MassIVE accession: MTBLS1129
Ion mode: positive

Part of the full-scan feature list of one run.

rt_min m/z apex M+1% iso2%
0.08 231.910 5.4e3 - -
0.08 236.999 4.5e3 - -
0.08 274.968 3.8e3 - -
0.09 220.169 4.9e3 - -
0.10 146.975 3.7e3 - -
0.10 261.898 3.1e3 - -
0.11 129.979 3.7e3 - -
0.12 239.969 3.7e3 - -
0.12 271.916 3.6e3 - -
0.14 145.002 3.8e3 - -
0.14 218.974 4.7e3 - -
0.15 184.005 5.4e3 - -
0.15 130.015 3.5e3 - -
0.15 274.968 3.9e3 - -
0.16 230.893 3.7e3 - -
0.19 184.005 5.0e3 - -
0.19 218.977 4.6e3 - -
0.20 126.990 4.2e3 - -
0.20 216.089 3.3e3 - -
0.20 199.187 3.3e3 - -
0.20 231.907 5.4e3 - -
0.20 236.999 4.3e3 - -
0.21 272.936 5.3e3 - -
0.22 129.979 3.7e3 - -
0.23 232.927 5.8e3 - -
0.23 184.001 4.9e3 - -
0.23 220.166 4.7e3 - -
0.24 255.010 3.6e3 - -
0.24 279.910 3.8e3 - -
0.24 302.929 3.1e3 - -
0.25 220.169 4.6e3 - -
0.25 220.026 6.1e3 - -
0.27 230.893 3.5e3 - -
0.27 295.121 1.7e4 12 61
0.27 273.958 1.4e4 - -
0.27 305.149 8.8e3 13 38
0.27 259.143 6.6e3 - -
0.27 232.930 6.0e3 - -
0.27 126.989 4.7e3 - -
0.27 162.007 4.5e3 - -
0.27 301.114 3.9e3 - -
0.27 322.139 3.3e3 - -
0.27 339.071 3.1e3 - -
0.27 303.113 2.9e3 - -
0.28 236.999 3.8e3 - -
0.28 271.916 3.7e3 - -
0.29 267.146 9.7e3 - -
0.29 208.087 3.2e3 - -
0.30 215.224 4.3e3 - -
0.30 257.979 2.1e4 - -
0.30 273.955 1.5e4 - -
0.30 126.997 9.8e3 - -
0.30 145.008 9.4e3 - -
0.30 168.025 8.6e3 - -
0.30 274.968 7.9e3 - -
0.30 341.102 6.9e3 - -
0.30 186.036 5.8e3 - -
0.30 177.570 3.8e3 - -
0.31 169.045 2.2e4 - -
0.31 198.940 2.1e4 16 -
0.31 146.029 1.8e4 - -
0.31 258.989 1.0e4 - -
0.31 323.094 9.8e3 36 -
0.31 168.566 8.6e3 - -
0.31 300.075 8.3e3 - -
0.31 216.953 7.4e3 - -
0.31 240.972 6.9e3 - -
0.31 73.530 6.3e3 - -
0.31 159.561 6.3e3 - -
0.31 152.036 5.2e3 - -
0.31 195.993 4.8e3 - -
0.31 83.014 4.7e3 - -
0.31 153.032 4.7e3 - -
0.31 282.064 4.6e3 - -
0.31 171.044 3.6e3 - -
0.31 100.546 3.0e3 - -
0.31 164.066 2.9e3 - -
0.31 239.969 1.9e4 - -
0.31 82.535 3.1e3 - -
0.32 299.042 1.4e4 - -
0.32 218.154 7.0e3 - -
0.32 317.054 5.9e3 - -
0.32 298.189 4.1e3 - -
0.32 320.220 3.7e3 - -
0.32 169.095 1.5e4 - -
0.32 540.975 1.2e4 - -
0.32 488.960 1.1e4 - -
0.32 405.999 8.8e3 - -
0.32 188.176 5.3e3 - -
0.33 443.130 2.2e4 - -
0.33 562.968 1.8e4 - -
0.33 189.159 1.6e4 - -
0.33 436.945 1.4e4 - -
0.33 361.002 1.3e4 - -
0.33 472.825 1.0e4 - -
0.33 646.931 8.4e3 - -
0.33 327.054 7.9e3 - -
0.33 540.811 6.2e3 - -
0.33 178.058 5.4e3 - -
0.33 608.803 4.2e3 - -
